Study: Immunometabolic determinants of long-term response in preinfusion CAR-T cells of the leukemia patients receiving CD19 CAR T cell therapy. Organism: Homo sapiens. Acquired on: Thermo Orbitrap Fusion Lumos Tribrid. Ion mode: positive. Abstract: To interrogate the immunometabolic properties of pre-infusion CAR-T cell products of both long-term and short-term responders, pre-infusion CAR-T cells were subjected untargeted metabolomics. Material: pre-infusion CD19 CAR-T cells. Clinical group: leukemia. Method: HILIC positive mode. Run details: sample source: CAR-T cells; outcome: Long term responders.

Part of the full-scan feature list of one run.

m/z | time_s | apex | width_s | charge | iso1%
104.071 | 309 | 2.1e5 | 40 | - | -
106.086 | 309 | 2.1e5 | 10 | - | -
435.179 | 309 | 2.0e5 | 26 | 1 | 23
165.139 | 309 | 1.5e5 | 5 | - | -
154.086 | 309 | 1.5e5 | 13 | - | -
373.963 | 309 | 1.2e5 | 10 | - | -
139.050 | 309 | 1.1e5 | 16 | - | -
432.180 | 309 | 9.6e4 | 13 | - | -
397.963 | 309 | 9.5e4 | 6 | - | -
197.128 | 310 | 2.0e5 | 9 | - | -
100.087 | 310 | 2.0e5 | 11 | - | -
262.086 | 310 | 1.1e5 | 13 | - | -
200.968 | 310 | 1.1e5 | 13 | - | -
166.086 | 310 | 1.1e5 | 26 | - | -
100.112 | 310 | 1.0e5 | 5 | - | -
129.102 | 310 | 9.1e5 | 10 | 1 | 6
83.060 | 310 | 7.0e5 | 13 | - | -
87.092 | 310 | 6.2e5 | 15 | - | -
143.118 | 310 | 3.2e5 | 14 | - | -
182.165 | 310 | 2.8e5 | 4 | - | -
73.076 | 310 | 1.5e5 | 6 | - | -
121.076 | 310 | 1.1e5 | 5 | - | -
169.097 | 311 | 9.8e4 | 33 | - | -
85.076 | 311 | 9.5e4 | 14 | - | -
71.060 | 311 | 6.9e5 | 4 | - | -
261.078 | 311 | 1.7e5 | 13 | - | -
241.204 | 311 | 1.1e5 | 4 | - | -
338.145 | 311 | 1.1e5 | 11 | - | -
186.953 | 311 | 9.7e4 | 4 | - | -
414.169 | 311 | 9.6e4 | 13 | - | -
115.087 | 312 | 8.8e5 | 9 | - | -
75.100 | 312 | 8.7e5 | 13 | - | -
90.091 | 312 | 2.3e5 | 28 | - | -
174.957 | 312 | 1.1e5 | 15 | - | -
158.981 | 312 | 1.0e5 | 5 | - | -
164.971 | 312 | 9.4e4 | 6 | - | -
156.984 | 312 | 2.1e5 | 6 | - | -
112.050 | 312 | 1.7e5 | 25 | - | -
87.092 | 314 | 4.7e5 | 7 | - | -
178.284 | 314 | 1.5e5 | 2 | - | -
236.176 | 314 | 1.5e5 | 8 | - | -
187.108 | 315 | 1.5e5 | 31 | - | -
178.286 | 317 | 1.8e5 | 3 | - | -
223.192 | 318 | 1.0e5 | 5 | - | -
170.129 | 319 | 2.9e5 | 6 | 1 | 10
178.283 | 319 | 1.2e5 | 3 | - | -
104.107 | 320 | 5.2e5 | 5 | - | -
131.118 | 320 | 6.3e5 | 5 | - | -
156.113 | 320 | 3.4e5 | 6 | - | -
196.144 | 320 | 1.3e5 | 7 | - | -
102.091 | 320 | 1.1e5 | 8 | - | -
127.087 | 321 | 4.0e5 | 13 | 1 | 8
88.076 | 321 | 2.5e5 | 16 | - | -
97.076 | 321 | 4.7e5 | 5 | - | -
130.159 | 322 | 8.4e5 | 6 | - | -
87.092 | 322 | 4.0e5 | 5 | - | -
122.096 | 323 | 7.3e5 | 7 | - | -
95.060 | 323 | 2.6e5 | 5 | - | -
178.284 | 323 | 2.0e5 | 2 | - | -
83.060 | 323 | 5.7e5 | 8 | - | -
73.076 | 323 | 1.3e5 | 5 | - | -
246.170 | 323 | 9.4e4 | 5 | - | -
131.118 | 324 | 6.7e5 | 4 | - | -
97.076 | 324 | 4.5e5 | 4 | - | -
90.091 | 324 | 2.5e5 | 11 | - | -
114.102 | 324 | 9.8e4 | 5 | - | -
87.092 | 326 | 3.6e5 | 4 | - | -
117.113 | 327 | 2.5e5 | 4 | - | -
153.090 | 327 | 1.5e5 | 5 | - | -
176.139 | 327 | 9.5e4 | 6 | - | -
269.088 | 328 | 4.5e5 | 11 | 1 | 11
327.141 | 328 | 9.6e4 | 5 | - | -
122.096 | 329 | 7.2e5 | 3 | - | -
131.118 | 329 | 6.8e5 | 9 | - | -
96.044 | 329 | 2.4e5 | 5 | - | -
425.931 | 330 | 1.2e5 | 5 | - | -
177.044 | 331 | 7.2e5 | 26 | - | -
285.047 | 331 | 6.7e5 | 25 | - | -
287.044 | 331 | 4.6e5 | 20 | - | -
105.110 | 331 | 2.7e5 | 2 | - | -
497.060 | 331 | 1.9e5 | 18 | - | -
550.063 | 331 | 1.7e5 | 12 | - | -
721.055 | 331 | 1.7e5 | 16 | - | -
365.550 | 331 | 1.6e5 | 10 | - | -
393.051 | 331 | 1.6e5 | 16 | - | -
583.324 | 331 | 1.0e5 | 5 | - | -
283.050 | 331 | 4.1e5 | 26 | - | -
100.076 | 331 | 1.9e5 | 5 | - | -
607.061 | 331 | 1.4e5 | 11 | - | -
710.071 | 331 | 1.3e5 | 10 | - | -
83.060 | 332 | 5.3e5 | 6 | - | -
96.044 | 332 | 2.8e5 | 5 | - | -
129.102 | 332 | 4.7e5 | 9 | - | -
89.035 | 332 | 1.6e5 | 6 | - | -
289.041 | 332 | 1.3e5 | 14 | - | -
658.067 | 332 | 1.0e5 | 26 | - | -
338.050 | 333 | 7.8e5 | 17 | - | -
179.041 | 333 | 7.6e5 | 25 | - | -
719.058 | 333 | 6.2e5 | 17 | - | -
340.047 | 333 | 5.8e5 | 17 | - | -
552.060 | 333 | 4.5e5 | 13 | - | -
553.059 | 333 | 3.8e5 | 10 | - | -
336.053 | 333 | 3.6e5 | 15 | - | -
554.057 | 333 | 3.5e5 | 10 | - | -
342.044 | 333 | 2.7e5 | 15 | - | -
551.062 | 333 | 2.6e5 | 12 | - | -
446.054 | 333 | 2.4e5 | 17 | 1 | 36
181.038 | 333 | 2.3e5 | 27 | - | -
555.055 | 333 | 2.2e5 | 14 | - | -
391.054 | 333 | 1.6e5 | 15 | - | -
605.063 | 333 | 1.3e5 | 13 | - | -
606.062 | 333 | 1.2e5 | 10 | - | -
609.057 | 333 | 1.1e5 | 6 | - | -
366.549 | 333 | 1.0e5 | 11 | - | -
445.055 | 333 | 9.8e4 | 8 | - | -
364.552 | 333 | 9.6e4 | 12 | - | -
444.057 | 333 | 1.9e5 | 14 | - | -
101.071 | 334 | 8.1e5 | 6 | 1 | 4
707.075 | 334 | 2.9e5 | 18 | - | -
499.057 | 334 | 2.1e5 | 15 | - | -
660.064 | 334 | 1.5e5 | 9 | - | -
501.054 | 334 | 1.4e5 | 17 | - | -
131.118 | 335 | 5.4e5 | 5 | - | -
104.115 | 335 | 1.6e5 | 6 | - | -
114.102 | 335 | 1.6e5 | 9 | - | -
556.054 | 335 | 1.3e5 | 16 | 1 | 33
162.111 | 335 | 1.0e5 | 6 | - | -
662.060 | 335 | 9.7e4 | 10 | - | -
122.096 | 335 | 7.9e5 | 9 | - | -
339.049 | 336 | 2.1e5 | 14 | - | -
121.084 | 336 | 4.0e5 | 7 | - | -
207.113 | 336 | 2.6e5 | 7 | - | -
209.113 | 336 | 1.6e5 | 5 | - | -
134.117 | 336 | 1.1e5 | 6 | - | -
246.170 | 337 | 1.9e5 | 5 | - | -
156.113 | 338 | 3.2e5 | 8 | - | -
178.284 | 338 | 2.6e5 | 2 | - | -
120.081 | 338 | 1.9e5 | 10 | - | -
425.931 | 338 | 1.6e5 | 6 | - | -
97.076 | 339 | 3.2e5 | 10 | - | -
152.057 | 339 | 4.5e5 | 7 | - | -
88.076 | 339 | 4.0e5 | 4 | - | -
347.954 | 339 | 3.0e5 | 5 | 1 | 22
503.908 | 339 | 1.1e5 | 6 | 1 | 30
258.976 | 339 | 9.6e4 | 3 | - | -
269.976 | 340 | 3.2e5 | 5 | - | -
131.118 | 341 | 5.3e5 | 2 | - | -
115.087 | 341 | 9.9e5 | 7 | - | -
170.129 | 341 | 2.3e5 | 11 | - | -
130.159 | 342 | 9.5e5 | 10 | - | -
122.096 | 342 | 6.7e5 | 4 | - | -
152.071 | 342 | 4.8e5 | 7 | 1 | 9
127.087 | 342 | 3.8e5 | 23 | - | -
96.044 | 342 | 2.8e5 | 7 | - | -
81.045 | 342 | 2.7e5 | 11 | - | -
166.086 | 342 | 1.0e5 | 10 | - | -
122.081 | 342 | 2.7e5 | 4 | - | -
408.180 | 342 | 2.6e5 | 4 | 1 | 20
328.124 | 342 | 2.3e5 | 4 | 1 | 12
182.081 | 342 | 1.3e5 | 5 | - | -
194.997 | 342 | 1.2e5 | 6 | - | -
435.179 | 342 | 1.0e5 | 18 | - | -
346.132 | 342 | 1.0e5 | 4 | - | -
479.217 | 342 | 9.8e4 | 5 | - | -
432.180 | 342 | 9.7e4 | 5 | - | -
159.047 | 342 | 9.4e4 | 4 | - | -
337.143 | 343 | 6.4e5 | 4 | 1 | 12
173.128 | 343 | 4.6e5 | 22 | - | -
165.991 | 343 | 1.5e5 | 5 | - | -
231.170 | 343 | 1.4e5 | 4 | - | -
364.142 | 343 | 1.4e5 | 4 | - | -
178.986 | 343 | 1.3e5 | 6 | - | -
247.094 | 343 | 1.2e5 | 7 | 1 | 27
83.060 | 343 | 5.8e5 | 10 | - | -
97.076 | 343 | 4.6e5 | 6 | 1 | 6
193.002 | 343 | 2.8e5 | 5 | - | -
90.091 | 343 | 2.7e5 | 26 | - | -
333.079 | 343 | 2.0e5 | 3 | - | -
200.968 | 343 | 1.2e5 | 4 | - | -
209.013 | 343 | 1.1e5 | 5 | - | -
186.953 | 343 | 1.0e5 | 4 | - | -
263.056 | 343 | 9.7e4 | 3 | - | -
359.125 | 344 | 2.5e5 | 4 | - | -
207.017 | 344 | 2.4e5 | 6 | - | -
228.020 | 344 | 2.3e5 | 7 | - | -
112.050 | 344 | 1.8e5 | 10 | - | -
80.948 | 344 | 1.7e5 | 4 | - | -
208.934 | 344 | 1.4e5 | 3 | - | -
230.916 | 344 | 9.4e4 | 3 | - | -
176.139 | 344 | 2.5e5 | 7 | - | -
229.004 | 344 | 1.4e5 | 5 | - | -
352.215 | 344 | 1.3e5 | 9 | - | -
182.109 | 344 | 1.2e5 | 6 | - | -
214.984 | 344 | 1.1e5 | 4 | - | -
531.206 | 346 | 1.8e5 | 3 | - | -
529.209 | 346 | 1.1e5 | 3 | - | -
533.203 | 346 | 1.1e5 | 3 | - | -
117.113 | 347 | 7.4e5 | 6 | 1 | 5
153.090 | 347 | 7.4e5 | 5 | 1 | 5
173.033 | 347 | 5.5e5 | 3 | - | -
